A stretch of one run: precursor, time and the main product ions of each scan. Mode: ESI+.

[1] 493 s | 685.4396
685.4389; 100

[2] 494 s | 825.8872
686.4419; 9
782.2944; 6
802.8893; 51
803.2242; 59
803.5594; 42
803.8928; 19
804.2272; 7
805.0507; 4
805.2965; 6
805.5434; 6
805.7963; 4
811.5612; 5
821.8982; 6
822.2381; 60
822.3186; 7
822.5726; 100
822.8195; 6
822.9074; 62
823.2417; 37
823.5703; 17
823.9067; 5

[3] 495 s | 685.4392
685.4384; 100

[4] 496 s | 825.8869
685.4368; 5
686.4413; 9
782.2905; 5
802.8896; 44
803.2242; 47
803.5601; 34
803.8922; 17
804.2253; 7
805.2973; 5
821.8969; 6
822.2357; 64
822.5718; 100
822.8193; 5
822.9064; 68
823.2398; 37
823.5755; 15
823.9099; 6

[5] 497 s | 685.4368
685.4363; 100

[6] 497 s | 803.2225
409.2561; 1
438.2783; 1
447.2826; 1
467.3018; 1
496.3232; 1
505.3281; 1
525.3499; 1
554.3669; 1
753.2668; 1
753.5112; 1
753.7714; 1
764.2715; 1
764.5272; 1
767.5280; 1
767.7778; 2
768.0293; 2
768.2776; 1
768.5259; 1
768.7789; 1
779.2925; 1
782.0444; 1
782.2836; 2
782.5438; 2
782.7921; 1
783.2751; 1
783.5365; 2
783.8744; 3
784.2053; 2
784.5376; 1
800.5438; 3
800.7990; 3
801.0464; 3
801.3017; 2
801.5574; 2
803.2223; 100

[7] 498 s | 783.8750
124.0547; 6
175.1063; 3
380.2350; 3
409.2521; 3
525.3496; 4
743.2418; 3
753.0137; 4
753.2646; 7
753.5176; 6
753.7739; 4
764.2744; 10
764.5242; 10
764.7783; 8
767.5283; 18
767.7770; 35
768.0295; 36
768.2831; 18
768.5272; 12
768.7740; 8
769.0172; 7
769.2642; 6
779.7771; 4
780.0287; 7
780.1118; 4
780.2767; 11
780.5239; 14
780.7679; 5
781.0142; 3
781.1309; 4
781.3459; 4
781.5319; 6
781.7386; 5
781.7847; 7
782.0402; 33
782.2876; 50
783.8735; 100

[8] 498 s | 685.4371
685.4365; 100

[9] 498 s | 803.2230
186.0990; 1
380.2347; 1
389.2416; 1
438.2814; 1
467.2987; 1
496.3261; 1
496.8280; 1
525.3483; 1
525.8479; 1
554.3668; 1
583.3935; 1
737.5040; 1
758.0150; 1
764.5275; 1
767.5239; 1
767.7772; 3
768.0306; 1
768.2803; 2
768.5238; 1
768.7684; 1
779.7842; 1
782.0348; 1
782.2865; 1
782.5359; 2
782.7941; 1
783.0391; 1
783.5353; 2
783.8734; 2
784.2070; 1
800.5477; 2
800.7993; 3
801.0472; 2
801.3046; 2
801.5505; 1
803.2213; 100

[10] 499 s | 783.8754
124.0532; 5
409.2628; 4
438.2778; 4
525.3453; 4
738.7556; 3
743.2523; 3
743.7666; 3
753.0364; 5
753.2676; 9
753.5164; 9
758.5216; 5
764.0274; 6
764.2739; 11
764.5251; 16
764.7817; 3
765.0276; 4
767.5283; 25
767.7036; 3
767.7800; 44
768.0272; 34
768.2796; 24
768.5278; 15
768.7709; 13
769.0170; 9
769.2689; 4
769.7674; 4
780.0255; 9
780.2717; 6
780.5193; 7
781.0227; 3
781.5351; 6
781.7484; 3
781.7849; 6
782.0386; 36
782.2880; 54
783.8733; 100

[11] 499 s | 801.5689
409.2570; 36
438.2797; 36
447.2862; 34
467.3052; 49
496.3229; 49
554.3646; 33
699.4741; 28
753.0175; 59
753.2703; 60
753.5233; 100
753.7674; 39
754.2703; 31
758.0083; 37
767.5269; 56
767.7794; 59
768.0337; 45
768.2839; 42
768.5305; 30
768.7704; 31
778.5338; 29
782.0405; 56
782.2910; 90
782.5449; 87
782.7891; 73
783.0400; 50
783.2803; 34
783.5325; 40
783.8767; 39
784.2068; 29
797.5563; 42
797.8008; 67
798.0453; 45
798.2935; 32
798.5469; 38

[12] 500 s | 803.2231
380.2362; 1
389.2397; 1
409.2579; 1
438.2766; 1
447.2843; 1
467.3036; 1
496.3219; 1
525.3464; 1
525.8480; 1
753.2675; 1
757.5173; 1
758.0063; 1
767.5295; 1
767.7781; 2
768.0250; 1
768.2804; 1
769.0204; 1
782.2888; 1
782.5453; 2
782.7942; 1
783.2872; 1
783.5393; 2
783.8755; 1
795.5490; 1
800.5463; 2
800.7993; 2
801.0511; 2
801.3013; 2
801.5578; 1
803.2221; 100

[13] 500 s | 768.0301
685.4368; 100
686.4406; 40
687.4449; 11
753.0189; 4
753.2697; 9
753.5200; 7
764.5261; 5
764.7742; 4
768.0295; 24

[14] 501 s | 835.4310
685.4374; 100
686.4415; 44
687.4430; 12
831.8988; 4
832.2361; 5
832.5711; 5

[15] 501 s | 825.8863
685.4384; 7
686.4415; 12
802.8896; 41
803.2208; 49
803.5562; 31
803.8898; 17
804.2275; 8
821.8994; 5
822.2350; 65
822.5686; 100
822.9052; 71
823.2385; 41
823.5712; 15

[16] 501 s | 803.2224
117.0572; 1
175.1070; 1
186.0971; 1
380.2343; 1
409.2578; 1
438.2827; 1
447.2847; 1
467.3044; 1
496.3286; 2
525.3505; 1
525.8451; 1
554.3691; 1
583.3892; 1
753.2728; 1
764.5232; 1
767.5328; 1
767.7806; 1
768.0283; 1
768.2821; 1
782.2900; 1
782.5436; 2
782.7949; 1
783.0384; 1
783.5312; 2
783.8727; 1
800.5520; 2
800.8013; 3
801.0499; 2
801.2998; 2
801.5463; 1
803.2222; 100

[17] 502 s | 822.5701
158.1259; 10
554.8726; 2
583.3892; 2
685.4365; 40
686.4407; 17
687.4414; 3
753.2684; 2
753.5195; 2
768.0290; 2
778.7891; 3
779.0300; 3
782.0338; 2
782.2915; 4
782.5395; 4
783.0351; 2
802.8897; 35
803.2218; 41
803.5572; 24
803.8928; 14
804.2214; 6
804.2994; 2
804.5563; 3
805.0453; 2
805.2958; 5
805.7895; 3
818.5656; 4
818.8110; 3
818.9024; 4
819.3119; 2
819.5567; 4
819.8038; 8
820.0507; 6
820.3115; 4
820.5696; 2
821.0391; 2
822.5681; 100

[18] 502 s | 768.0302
685.4368; 100
686.4406; 39
687.4444; 11
753.2647; 5
768.0312; 15

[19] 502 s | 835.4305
685.4359; 100
686.4406; 41
687.4449; 13

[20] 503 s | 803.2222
175.1065; 1
380.2380; 1
389.2417; 1
409.2546; 1
438.2785; 1
438.7765; 1
447.2870; 1
467.3033; 1
496.3245; 1
525.3467; 1
554.3690; 1
737.5038; 1
754.0212; 1
767.5255; 1
767.7791; 2
768.0356; 1
768.2783; 1
768.5213; 1
779.2872; 1
782.0333; 1
782.2927; 1
782.5378; 1
782.7907; 1
783.0336; 1
783.5366; 1
800.5488; 2
800.7990; 2
801.0516; 2
801.3004; 1
801.5533; 1
803.2216; 100

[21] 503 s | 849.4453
685.4363; 100
686.4391; 41
687.4425; 11
802.8875; 9
803.2226; 10
803.5549; 7
822.2349; 5
822.5699; 7
822.9042; 8
823.2405; 6

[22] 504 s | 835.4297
685.4359; 100
686.4399; 44
687.4420; 11
832.2336; 5
832.5700; 4

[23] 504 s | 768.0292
102.0910; 4
685.4365; 100
686.4405; 37
687.4429; 11
753.5183; 5
768.0272; 17

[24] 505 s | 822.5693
156.9576; 2
158.1253; 12
186.0979; 1
409.2585; 2
496.3258; 2
685.4365; 34
686.4409; 14
687.4421; 3
753.5198; 2
767.7778; 2
778.5367; 2
778.7878; 2
779.0372; 2
779.2827; 2
782.0373; 2
782.2924; 4
782.5422; 2
802.8861; 31
803.2217; 35
803.5567; 22
803.8887; 11
804.2216; 5
804.5612; 3
805.0448; 3
805.2926; 3
805.5483; 3
805.7917; 2
818.5685; 3
818.9065; 2
819.5569; 3
819.8040; 6
820.0538; 5
820.3040; 5
820.5492; 2
822.5697; 100

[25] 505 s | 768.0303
685.4366; 100
686.4404; 38
687.4446; 11
753.2676; 4
768.0296; 17

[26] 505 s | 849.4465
685.4374; 100
686.4410; 42
687.4453; 13
802.8913; 12
803.2225; 11
803.5572; 8
803.8879; 4
822.2319; 5
822.5721; 11
822.8999; 12
823.2382; 9
823.5693; 4

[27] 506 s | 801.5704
117.0579; 38
175.1059; 28
313.1873; 30
380.2387; 35
389.2386; 32
409.2591; 40
438.2804; 35
447.2867; 39
467.3047; 31
496.3242; 69
496.8208; 28
525.3477; 31
554.3705; 34
563.3748; 28
612.4160; 34
685.4414; 34
753.0140; 46
753.2731; 66
753.5232; 50
753.7722; 48
767.7758; 58
768.0305; 49
768.2812; 32
778.7796; 50
782.0392; 45
782.2889; 100
782.5370; 75
782.7934; 37
783.2865; 32
783.5275; 28
797.8048; 56
798.0522; 31
798.2960; 43
798.5395; 42

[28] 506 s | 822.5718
158.1257; 11
438.2822; 2
447.2893; 2
554.3743; 2
685.4395; 32
686.4393; 13
687.4472; 2
753.2711; 2
767.5245; 2
778.7888; 2
779.0364; 3
779.2850; 2
782.0385; 3
782.2949; 4
782.5448; 3
782.7936; 3
783.0353; 2
783.5273; 2
802.8871; 28
803.2250; 32
803.5571; 20
803.8940; 8
804.2231; 5
804.5542; 3
805.3009; 2
805.7938; 2
818.5665; 2
818.9049; 2
819.0674; 2
819.5594; 6
819.8076; 5
820.0554; 6
820.3063; 6
820.5557; 3
820.8036; 4
822.5718; 100

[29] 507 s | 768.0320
102.0915; 5
685.4387; 100
686.4431; 37
687.4446; 9
753.2726; 4
764.5270; 4
768.0311; 20

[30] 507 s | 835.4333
685.4386; 100
686.4426; 44
687.4481; 11
796.7981; 4
803.5569; 5
803.9015; 4
831.5625; 5
831.9048; 6
832.2397; 6

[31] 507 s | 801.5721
409.2592; 45
447.2884; 43
467.3012; 40
467.8015; 34
496.3287; 59
525.3487; 34
554.3659; 41
612.4177; 33
753.2697; 73
753.5253; 78
753.7722; 58
767.5292; 53
767.7764; 63
768.0291; 52
768.2878; 42
768.5291; 48
782.0430; 55
782.2896; 99
782.5410; 100
782.7941; 56
783.0424; 65
783.2939; 50
783.5337; 68
797.5540; 51
797.8048; 80
797.8790; 34
798.0408; 55
798.2922; 52
798.5402; 50

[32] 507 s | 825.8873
685.4370; 5
686.4432; 8
802.8891; 31
803.2244; 37
803.5587; 27
803.8920; 12
804.2269; 6
821.8970; 7
822.2361; 63
822.5713; 100
822.9056; 62
823.2402; 37
823.5738; 14
823.9102; 5

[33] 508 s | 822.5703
158.1263; 10
380.2350; 1
685.4367; 23
686.4421; 8
687.4451; 2
767.7819; 2
778.7870; 2
779.0409; 2
782.0351; 3
782.2949; 4
782.5431; 4
782.7880; 3
783.0425; 2
783.2902; 2
783.5347; 2
800.7969; 2
802.8903; 29
803.2220; 35
803.5563; 18
803.8906; 11
804.2274; 5
804.5566; 3
805.0469; 2
805.2916; 2
805.5414; 2
805.7900; 2
819.0606; 2
819.3221; 2
819.5524; 3
819.8033; 7
820.0529; 7
820.3045; 5
820.5533; 4
820.8084; 2
821.0564; 2
822.5699; 100

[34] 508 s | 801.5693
175.1062; 37
409.2576; 51
438.2820; 44
467.2998; 46
496.3228; 46
496.8282; 37
505.3320; 34
525.3494; 34
554.3694; 38
583.3888; 35
641.4319; 34
753.0126; 58
753.2682; 89
753.5195; 100
753.7733; 70
758.0172; 36
767.5303; 42
767.7797; 59
768.0298; 73
768.5270; 53
779.0406; 40
782.0349; 36
782.2903; 100
782.5433; 96
782.7952; 51
783.0408; 36
783.2829; 34
783.5269; 53
797.5452; 68
797.7982; 57
797.8889; 40
798.0423; 66
798.2871; 74
798.5444; 36

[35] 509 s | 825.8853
686.4385; 4
802.8876; 38
803.2224; 40
803.5579; 28
803.8899; 13
804.2288; 6
821.9000; 7
822.2355; 68
822.5703; 100
822.9049; 80
823.2399; 34
823.5721; 16
823.9074; 5

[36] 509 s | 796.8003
409.2542; 10
447.2883; 7
467.3040; 8
496.3269; 8
496.8304; 7
525.3499; 7
554.3663; 8
612.4109; 7
753.0184; 41
753.2676; 49
753.5197; 51
753.7712; 21
754.0230; 13
757.7695; 9
758.0115; 9
767.7718; 7
778.5360; 7
778.7845; 13
779.0387; 11
779.2853; 7
782.0453; 9
782.2887; 11
782.5388; 11
782.7906; 9
793.0458; 7
793.1469; 7
793.3002; 16
793.5505; 38
793.8029; 14
794.0353; 31
794.2885; 52
794.5350; 59
794.7878; 35
795.0348; 28
795.2892; 14
796.8028; 100

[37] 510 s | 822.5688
158.1261; 9
409.2596; 2
467.3071; 2
685.4389; 14
686.4399; 5
753.2654; 2
767.7765; 2
778.5338; 2
778.7796; 3
779.0346; 3
782.0381; 2
782.2882; 5
782.5442; 4
782.7879; 2
783.2867; 3
783.5325; 2
802.8880; 30
803.2206; 36
803.5556; 23
803.8914; 12
804.2264; 3
804.3067; 2
804.5523; 2
805.0385; 2
805.2905; 3
805.5414; 2
818.5598; 2
818.8170; 2
818.9016; 2
819.5598; 5
819.8047; 7
820.0522; 7
820.3089; 5
820.5535; 3
820.8030; 2
822.5684; 100

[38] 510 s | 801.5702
380.2359; 33
389.2382; 36
447.2848; 34
496.3237; 56
554.3654; 39
583.3920; 29
753.0168; 43
753.2672; 67
753.5193; 71
753.7686; 44
754.0220; 30
757.5135; 35
758.0116; 33
767.5243; 28
767.7765; 59
768.0274; 59
768.2798; 32
768.5248; 29
778.5274; 30
778.7811; 36
779.0270; 32
782.0388; 46
782.2884; 100
782.5389; 80
782.7927; 47
783.0391; 43
783.7834; 29
797.5515; 39
797.8026; 49
798.5485; 41
798.7861; 30

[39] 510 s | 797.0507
117.0574; 6
409.2556; 8
438.2790; 8
447.2853; 7
467.3010; 12
496.3236; 7
525.3484; 11
554.8714; 8
738.8339; 7
753.0149; 43
753.2676; 47
753.5166; 59
753.7704; 35
754.0225; 11
754.2739; 6
767.7828; 10
778.5422; 8
778.7880; 13
779.0409; 15
779.2838; 8
782.0396; 10
782.2878; 17
782.5373; 18
782.7907; 9
783.0306; 8
793.2922; 15
793.5436; 26
793.7984; 18
794.0356; 28
794.2890; 50
794.5351; 51
794.7839; 46
795.0322; 30
795.2874; 15
795.5374; 11
797.0508; 100

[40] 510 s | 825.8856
802.8878; 33
803.2211; 39
803.5565; 24
803.8906; 14
804.2245; 5
821.8950; 7
822.2339; 72
822.5687; 100
822.9037; 71
823.2380; 34
823.5742; 14
823.9075; 7

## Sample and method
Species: Paenibacillus
Acquired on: impact HD
Medium: Nutrient Broth
Material: bacterial culture extract
Time: 96 h
Treatment: coffee extract
Dataset: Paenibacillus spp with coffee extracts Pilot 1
